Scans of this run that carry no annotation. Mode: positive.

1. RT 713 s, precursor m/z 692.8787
160.9725=183
200.9495=382
216.9250=364
218.9093=312
226.9506=1000
227.9523=284
265.9578=180
298.9175=199
608.8886=183
655.7551=180

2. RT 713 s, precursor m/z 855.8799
158.9607=269
226.9491=1000
243.9413=167
281.1939=216
362.9274=398
407.9430=170
430.9095=316
446.8936=208
447.9011=228
498.8878=170

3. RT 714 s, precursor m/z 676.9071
200.9523=422
226.9533=549
336.9278=944
362.9295=307
404.9203=1000
405.9183=260
470.9545=248
472.9024=460
498.8969=195
540.9035=195

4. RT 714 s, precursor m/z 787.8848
158.9628=358
216.9236=291
226.9520=1000
242.9263=199
362.9313=313
404.9064=310
422.9070=196
430.9065=272
447.9134=468
498.8829=253

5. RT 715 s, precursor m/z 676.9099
116.9972=148
163.0799=137
200.9518=1000
226.9530=454
265.9591=212
270.9774=228
326.8917=162
336.9261=502
378.9290=160
576.9026=139

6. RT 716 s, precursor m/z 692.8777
158.9611=183
200.9501=342
216.9187=511
218.9239=284
226.9502=1000
253.9732=133
352.8981=270
420.8834=255
423.1431=147
653.4345=164

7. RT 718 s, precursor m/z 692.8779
158.9631=220
216.9229=352
226.9502=1000
294.9335=248
352.8966=200
377.9745=161
404.9350=161
420.8839=200
422.8705=161
430.9247=284

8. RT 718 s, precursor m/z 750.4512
158.9630=78
226.9521=350
301.0237=85
420.8731=123
478.3315=95
573.8748=80
709.3782=1000
710.3861=403
711.3757=455
712.3760=122

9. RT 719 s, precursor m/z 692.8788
158.9651=215
200.9555=244
216.9225=210
226.9498=1000
294.9346=170
336.9243=333
352.8860=182
362.9354=213
366.9052=196
597.8190=168

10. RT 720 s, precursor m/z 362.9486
90.9758=311
148.1150=194
158.9644=1000
159.9691=140
212.0538=123
226.9515=231
240.0570=268
242.0565=120
361.1330=120
361.2223=125

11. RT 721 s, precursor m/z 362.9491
90.9764=254
134.0903=204
158.9626=1000
161.0172=142
226.9505=615
232.0587=160
238.0362=139
284.3049=142
305.1430=145
361.1578=109

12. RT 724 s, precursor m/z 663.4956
200.9510=317
226.9552=535
230.9330=192
495.2613=543
496.2682=197
551.3301=1000
552.3268=439
607.3922=610
608.3960=397
661.5408=205

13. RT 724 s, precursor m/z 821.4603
158.9642=310
211.0999=159
226.9497=434
243.9343=225
342.8709=198
354.8923=182
362.9213=204
685.4377=1000
686.4423=378
687.4490=159

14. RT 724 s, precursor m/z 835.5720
158.9619=261
173.0779=1000
226.9519=684
294.9384=295
362.9271=693
430.9148=718
495.0281=117
498.9051=135
537.9042=119
566.8896=333

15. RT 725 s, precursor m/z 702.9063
158.9649=124
226.9510=1000
226.9882=40
227.9548=56
228.9565=85
294.9376=31
298.9101=31
362.9250=300
363.9349=58
430.9106=96

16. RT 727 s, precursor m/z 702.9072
158.9617=124
200.9467=75
216.0629=39
226.9487=1000
227.0020=47
227.9540=51
229.0870=48
294.9373=174
362.9225=325
430.9120=130

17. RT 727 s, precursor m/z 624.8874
158.9648=340
200.9508=359
216.9204=394
226.9483=1000
265.9581=212
282.9590=179
294.9302=298
329.2280=234
338.9328=208
420.8736=186

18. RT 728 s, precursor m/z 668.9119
158.9612=174
226.9514=1000
326.8903=120
430.9088=276
430.9594=120
498.9021=172
566.8798=182
634.8766=148
666.6351=122
667.3887=130

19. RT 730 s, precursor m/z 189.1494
134.0971=718
135.1024=140
149.1196=1000
150.1259=171
160.0974=163
160.1225=126
161.1140=154
173.1085=123
174.1200=133
174.1244=213

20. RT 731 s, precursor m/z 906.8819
158.9618=96
226.9534=410
294.9341=141
362.9286=570
430.9168=1000
431.9190=110
498.9049=292
566.8926=249
634.8859=145
772.8889=86

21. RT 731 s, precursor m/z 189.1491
94.9349=119
106.0655=110
119.0736=133
134.0967=1000
135.0982=256
146.0977=117
148.1127=130
149.1209=704
174.1085=138
174.1270=205

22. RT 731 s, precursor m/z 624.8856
135.0034=194
158.9595=161
200.9518=290
216.9237=695
218.9232=235
226.9505=1000
265.9622=155
311.2916=191
352.8989=176
418.2716=191

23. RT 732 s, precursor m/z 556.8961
107.9658=216
158.9647=363
200.9492=428
216.9247=346
218.9208=298
226.9531=1000
491.3855=205
554.4050=301
555.3379=226
555.3864=267

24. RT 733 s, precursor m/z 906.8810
158.9607=172
226.9506=573
294.9369=291
362.9259=570
430.9161=1000
498.9066=401
500.9001=180
566.8868=299
567.9068=150
634.8715=197

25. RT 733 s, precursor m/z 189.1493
107.0902=185
128.9624=176
134.0962=1000
135.0999=278
148.1124=173
149.1188=906
159.0942=179
160.1111=185
172.1105=196
174.1322=293

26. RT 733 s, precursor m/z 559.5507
128.9398=212
158.9626=526
200.9572=272
218.9222=311
226.9482=1000
239.9909=258
510.7923=230
556.5316=240
557.4502=258
557.5179=226

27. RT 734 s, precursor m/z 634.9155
158.9639=287
200.9598=24
226.9508=1000
227.9551=70
234.8938=25
294.9372=69
330.2392=32
362.8741=27
362.9261=122
394.3029=27

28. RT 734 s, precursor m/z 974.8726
226.9527=500
228.9505=260
362.9323=382
430.9116=1000
431.9175=475
498.9065=679
499.8991=278
566.8914=622
634.8733=491
702.8505=369

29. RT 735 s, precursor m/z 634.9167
158.9650=108
226.9530=1000
227.9562=102
265.9651=31
291.1294=31
294.9377=125
323.2119=48
362.9271=70
430.9166=55
633.4069=47

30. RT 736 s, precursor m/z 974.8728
158.9669=235
226.9511=1000
362.9300=519
363.9359=228
430.9176=762
431.9114=262
498.9034=833
566.8924=911
634.8752=512
702.8683=343

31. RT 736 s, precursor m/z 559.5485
128.9539=296
158.9648=564
200.9480=436
216.9267=397
218.9188=1000
226.9545=766
228.9487=307
258.9239=324
287.1396=313
557.3479=329

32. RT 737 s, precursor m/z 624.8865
147.0166=202
158.9782=445
200.9697=430
211.1116=198
216.9409=776
226.9701=1000
255.9964=194
353.9448=209
465.1932=224
558.2003=262

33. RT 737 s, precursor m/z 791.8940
158.9762=442
174.9548=229
226.9772=1000
294.9600=329
323.2123=212
336.9705=219
362.9612=284
420.9466=247
430.9598=319
498.9438=277

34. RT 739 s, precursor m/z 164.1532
120.0798=288
121.0845=159
134.0959=743
135.1033=1000
136.1070=365
147.1042=127
148.1127=240
149.1188=232
150.1257=134
162.1121=88

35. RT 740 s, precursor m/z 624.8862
200.9510=225
216.9235=631
226.9504=1000
227.9567=278
238.9808=164
244.9680=175
453.2893=167
473.9426=172
502.8532=187
510.9004=193

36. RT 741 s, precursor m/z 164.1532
108.0836=66
120.0797=142
121.0898=143
122.0976=47
134.0948=477
135.1036=1000
136.1052=130
146.0958=48
148.1132=108
149.1202=374

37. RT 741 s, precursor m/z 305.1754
91.0540=672
212.2537=172
213.2572=1000
289.1790=484
303.1935=640

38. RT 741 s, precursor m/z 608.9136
106.9502=152
135.0036=225
165.0838=147
200.9524=1000
226.9493=449
243.1336=205
265.9661=251
270.9779=145
336.9252=268
607.4060=152

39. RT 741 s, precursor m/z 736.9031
226.9497=805
268.9128=185
362.9236=329
425.1271=182
430.9142=1000
532.2385=192
566.8791=188
634.8723=211
640.1390=182
702.8774=185

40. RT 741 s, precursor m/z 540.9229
90.9799=150
129.9813=122
135.0036=231
200.9523=1000
226.9532=155
265.9576=141
270.9826=153
310.9179=131
330.8439=157
479.3171=122

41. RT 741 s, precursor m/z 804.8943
158.9662=149
226.9500=1000
362.9303=190
394.9031=156
430.9156=392
566.8878=207
598.8351=233
634.8889=212
702.8663=192
757.8925=156

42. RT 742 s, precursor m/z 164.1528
103.0550=59
119.0719=70
120.0817=153
121.0856=98
126.1503=68
134.0964=706
135.1026=1000
136.1089=90
148.1124=256
149.1200=214

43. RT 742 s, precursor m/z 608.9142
158.9590=220
200.9513=1000
226.9503=376
268.9435=200
336.9239=871
338.9729=264
404.9151=349
430.9130=281
472.8954=312
474.9404=210

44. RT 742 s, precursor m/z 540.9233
135.0050=299
141.9813=171
158.9627=254
200.9499=1000
202.9961=177
223.0921=171
226.9491=501
277.1430=162
457.3439=154
471.2245=179

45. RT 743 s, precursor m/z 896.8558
226.9503=1000
362.9283=275
430.9162=391
485.9016=216
609.2549=194
624.8552=188
626.8325=200
692.8287=178
760.8192=341
818.7585=181

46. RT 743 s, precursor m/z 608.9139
158.9636=187
200.9496=1000
226.9499=349
336.9281=730
362.9342=212
379.9214=165
404.9133=324
407.1028=172
472.8995=399
515.9054=182

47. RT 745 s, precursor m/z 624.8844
135.0018=203
158.9623=244
200.9597=411
216.9205=532
217.9194=193
218.9188=218
226.9506=1000
285.1100=247
294.9382=288
329.8506=184

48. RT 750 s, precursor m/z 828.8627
226.9502=1000
352.9246=321
354.8881=255
362.9259=424
378.9203=199
404.9141=237
420.8835=489
422.8674=243
430.9113=458
488.8646=212

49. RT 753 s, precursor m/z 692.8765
158.9646=569
200.9475=280
216.9201=517
226.9483=1000
336.9266=533
352.9022=464
362.9168=250
420.8799=467
430.9087=230
502.8802=257

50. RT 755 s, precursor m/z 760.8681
158.9615=277
216.9241=277
226.9493=1000
404.9056=270
420.8849=316
422.8837=231
430.9053=345
472.9012=332
540.8806=270
570.8553=260

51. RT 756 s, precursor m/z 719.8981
158.9622=281
200.9519=314
226.9496=1000
243.9402=334
311.9194=176
336.9286=227
362.9244=194
430.9116=235
515.8809=204
717.5306=194

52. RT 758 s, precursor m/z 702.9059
90.9743=32
158.9625=119
226.9517=1000
227.9531=78
228.9559=51
294.9396=103
362.9294=348
370.9910=31
379.9190=31
430.9203=74

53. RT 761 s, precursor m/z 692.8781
141.0469=204
200.9522=283
216.9225=679
226.9542=1000
227.9500=167
265.9683=308
352.9165=428
362.9273=258
420.8759=258
559.5142=170

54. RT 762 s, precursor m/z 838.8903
158.9632=227
226.9516=675
294.9381=194
362.9251=478
363.9443=119
412.3265=100
430.9117=1000
431.9141=191
498.9060=431
566.8826=94

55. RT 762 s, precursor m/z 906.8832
134.9999=157
158.9632=143
226.9522=910
362.9252=653
430.9155=1000
432.9167=149
498.9000=636
500.9077=138
566.8888=321
634.8771=135

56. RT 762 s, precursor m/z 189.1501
93.0740=174
121.0899=154
134.0971=782
135.0977=385
148.1129=118
149.1195=1000
150.1218=156
160.1125=156
171.1054=146
174.1139=249

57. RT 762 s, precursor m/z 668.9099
158.9663=133
226.9504=1000
362.9301=412
430.9122=303
446.9091=123
566.8892=139
566.9509=123
634.8746=156
638.8687=180
667.4034=129

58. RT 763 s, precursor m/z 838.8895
226.9505=655
227.9512=77
294.9404=151
362.9249=576
430.9165=1000
431.9184=138
498.8971=284
499.9129=78
566.8862=166
770.8632=87

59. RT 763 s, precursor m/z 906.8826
226.9528=521
294.9393=166
362.9256=413
430.9140=1000
498.9034=354
566.8859=256
567.8997=124
634.8781=162
702.8691=128
838.8247=109

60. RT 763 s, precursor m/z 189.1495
107.0840=92
134.0950=1000
135.0978=379
145.0931=135
146.0993=88
148.1115=152
149.1188=541
150.1240=213
174.0918=111
174.1312=82

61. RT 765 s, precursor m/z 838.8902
158.9642=148
226.9507=1000
294.9399=233
362.9279=760
363.9305=88
430.9136=895
431.9139=72
498.9030=223
566.8884=132
634.8678=85

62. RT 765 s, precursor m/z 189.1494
134.0965=1000
135.0973=223
148.1093=296
149.1197=318
150.1226=220
159.0915=185
160.1198=155
172.1094=285
173.0795=158
174.1236=168

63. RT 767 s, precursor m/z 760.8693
135.0514=201
158.9618=407
216.9184=259
218.9261=306
226.9518=1000
337.9371=204
352.9044=355
362.9230=219
420.8800=228
608.8788=225

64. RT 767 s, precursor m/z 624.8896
158.9622=373
200.9531=396
216.9216=694
226.9495=1000
239.0917=155
282.9956=161
291.1183=153
366.9065=161
394.1615=163
592.8709=158

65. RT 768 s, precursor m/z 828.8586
216.9411=186
226.9520=1000
227.9526=195
294.9496=214
335.2210=186
337.1404=195
352.8937=314
354.9031=333
362.9286=286
430.9195=412

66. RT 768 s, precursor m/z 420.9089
121.0949=203
158.9654=375
162.9448=237
216.9234=1000
218.9143=168
226.9519=282
232.9131=220
251.1243=148
283.1567=151
419.2869=289

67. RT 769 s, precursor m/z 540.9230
135.0024=254
200.9515=1000
202.9818=159
217.1044=115
226.9528=110
270.9774=380
299.3068=119
330.1702=113
336.9311=830
378.8935=128

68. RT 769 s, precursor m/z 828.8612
158.9617=214
226.9501=1000
352.8969=251
362.9263=191
404.9166=146
420.8895=561
422.8857=161
430.9170=554
472.9060=149
556.8871=137

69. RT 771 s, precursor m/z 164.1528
93.0744=94
106.0610=82
120.0794=441
121.0882=92
134.0957=954
135.1039=1000
136.1073=309
148.1133=190
149.1199=422
162.1260=81

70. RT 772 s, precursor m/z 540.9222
106.9523=123
129.9881=170
134.9993=132
158.9651=166
174.9529=146
200.9526=1000
206.9944=148
226.9532=436
243.9475=132
265.9543=123

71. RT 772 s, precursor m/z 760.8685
147.8293=211
216.9218=243
226.9492=1000
307.9599=181
352.8936=251
354.8934=384
362.9322=384
407.0271=203
422.8822=222
430.9066=219

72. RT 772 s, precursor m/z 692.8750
158.9613=223
200.9507=245
218.9196=265
226.9525=1000
336.9229=334
352.8949=253
353.9023=256
354.8988=237
362.9307=253
472.9101=287

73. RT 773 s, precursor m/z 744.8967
123.0407=201
158.9630=276
226.9533=1000
336.9249=410
401.9250=212
404.9108=543
446.8904=189
472.9001=750
473.9081=224
540.8987=360

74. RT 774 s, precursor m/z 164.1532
93.0713=92
108.0777=90
120.0796=241
133.0855=86
134.0965=990
135.1033=1000
136.1076=128
145.0930=89
148.1077=134
149.1197=276

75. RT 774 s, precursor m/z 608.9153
123.0405=105
135.0017=101
158.9673=105
193.0827=114
200.9517=1000
226.9551=336
270.9787=290
336.9284=166
378.9164=110
405.9230=114

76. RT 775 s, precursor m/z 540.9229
129.9825=159
135.0014=131
177.0849=139
200.9525=1000
226.9500=330
265.9586=182
270.9741=145
301.1660=131
307.2613=145
375.1650=153

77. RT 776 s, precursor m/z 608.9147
135.0040=178
197.9756=154
200.9517=1000
226.9470=340
230.9270=103
235.1377=121
265.9589=143
270.9755=114
276.9310=125
473.4217=105

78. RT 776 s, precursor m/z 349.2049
44.9094=755
218.0468=735
230.0598=1000
231.0601=571
261.1431=979
293.1754=959
308.0917=326
312.1501=694
347.2592=857

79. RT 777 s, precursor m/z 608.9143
200.9517=1000
226.9482=505
265.9616=208
268.9655=140
336.9252=949
362.9190=248
404.9162=664
430.9181=262
576.4142=152
582.8814=145

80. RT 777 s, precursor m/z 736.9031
158.9620=218
226.9517=1000
244.9424=154
294.9351=221
326.9668=129
362.9256=186
430.9168=354
634.8806=154
635.8998=138
702.8673=179

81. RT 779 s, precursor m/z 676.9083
200.9497=1000
226.9490=479
268.9341=153
270.9761=219
294.9372=172
336.9228=427
337.9472=151
362.9368=151
404.9130=140
430.9252=192

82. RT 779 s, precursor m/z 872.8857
226.9509=1000
294.9346=406
336.9550=213
362.9236=371
430.9148=409
431.9110=222
498.8972=378
634.8776=273
666.8303=229
789.8026=209

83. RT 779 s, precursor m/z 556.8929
135.0042=156
158.9622=282
177.0495=144
197.9751=162
200.9521=506
216.9193=468
226.9499=1000
244.8917=156
554.8441=215
555.3739=144

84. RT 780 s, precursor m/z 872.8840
226.9509=1000
227.9497=227
294.9356=173
362.9228=671
430.9171=190
445.9610=176
566.8912=224
673.8668=184
702.8569=173
770.8685=173

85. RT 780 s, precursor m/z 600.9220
158.9652=228
226.9513=1000
294.9364=319
336.9246=266
362.9243=592
363.9373=213
430.9145=380
431.9142=266
498.9038=195
598.9080=165

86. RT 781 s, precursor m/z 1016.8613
226.9478=1000
238.9794=179
310.9127=136
326.8902=131
362.9183=189
472.9070=133
541.8876=133
608.8716=252
676.8583=203
726.8627=131

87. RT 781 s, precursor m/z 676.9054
200.9539=363
226.9502=606
265.9544=197
270.9819=220
336.9282=1000
404.9152=736
430.9148=181
472.9022=764
582.8746=207
606.4647=205

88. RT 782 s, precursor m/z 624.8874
158.9638=116
216.9242=179
226.9515=1000
294.9377=229
352.8955=151
354.8931=171
362.9295=191
420.8931=215
431.9207=125
598.8724=125

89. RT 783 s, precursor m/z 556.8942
106.9462=187
140.9591=177
158.9614=1000
200.9543=621
208.1299=174
216.9209=226
226.9503=504
336.9270=336
342.9642=180
439.1520=211

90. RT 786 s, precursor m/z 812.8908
158.9615=199
200.9549=373
226.9529=1000
242.9291=253
336.9266=744
404.9105=859
430.9158=210
472.8967=547
540.8875=269
676.8763=230

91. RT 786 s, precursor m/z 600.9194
158.9646=208
200.9500=139
226.9515=1000
227.9548=161
228.9511=100
362.9294=353
430.9140=685
432.9216=138
498.8960=130
566.8880=185

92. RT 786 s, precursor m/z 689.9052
158.9612=281
226.9504=658
352.8977=1000
362.9290=652
404.9135=252
420.8823=358
430.9176=786
472.8990=412
540.8930=262
676.8513=332

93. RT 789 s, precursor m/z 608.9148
158.9612=61
200.9513=1000
201.9561=83
226.9513=237
268.9398=65
294.9465=38
306.9015=51
310.9272=46
336.9265=142
378.9191=53

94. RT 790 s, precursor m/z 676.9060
200.9501=428
226.9523=644
336.9257=926
338.9359=104
362.9254=216
404.9163=1000
430.9080=225
472.9015=499
540.8906=201
608.8664=132

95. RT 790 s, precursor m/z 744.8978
158.9646=267
200.9521=1000
226.9520=631
336.9273=992
337.9257=229
362.9262=154
404.9178=822
430.9095=168
472.9066=279
514.8759=140

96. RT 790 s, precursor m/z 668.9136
158.9658=177
226.9501=1000
227.9527=95
362.9267=427
398.8962=99
430.9135=618
434.8922=89
498.9006=262
566.8933=209
634.8724=140

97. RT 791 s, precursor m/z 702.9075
158.9642=140
226.9521=1000
227.9569=37
290.9277=33
294.9411=48
362.9265=359
424.9037=39
430.9145=157
431.9143=47
498.8967=35

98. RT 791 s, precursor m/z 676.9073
158.9643=142
200.9527=1000
226.9496=316
268.9368=95
306.8916=133
310.9324=104
336.9269=414
404.9188=172
405.9137=110
514.8824=171

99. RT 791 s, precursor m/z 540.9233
158.9648=157
200.9527=1000
226.9527=173
236.9193=89
238.9129=86
262.9185=120
304.9076=97
378.9221=104
386.9047=84
508.2852=92

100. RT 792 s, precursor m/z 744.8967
158.9657=187
200.9549=1000
226.9512=545
227.9570=187
294.9371=256
336.9272=708
337.9229=285
362.9270=282
404.9123=184
430.9218=238

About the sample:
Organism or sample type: Acropora yongei
Mass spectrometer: maXis
Preparation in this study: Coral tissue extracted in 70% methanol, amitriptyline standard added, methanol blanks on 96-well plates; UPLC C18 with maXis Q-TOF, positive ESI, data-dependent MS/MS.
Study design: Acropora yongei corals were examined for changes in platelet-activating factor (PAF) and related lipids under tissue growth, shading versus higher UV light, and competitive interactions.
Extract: 70% methanol
Method: C18 UPLC, positive ESI, maXis Q-TOF
Material: coral tissue extract
Title: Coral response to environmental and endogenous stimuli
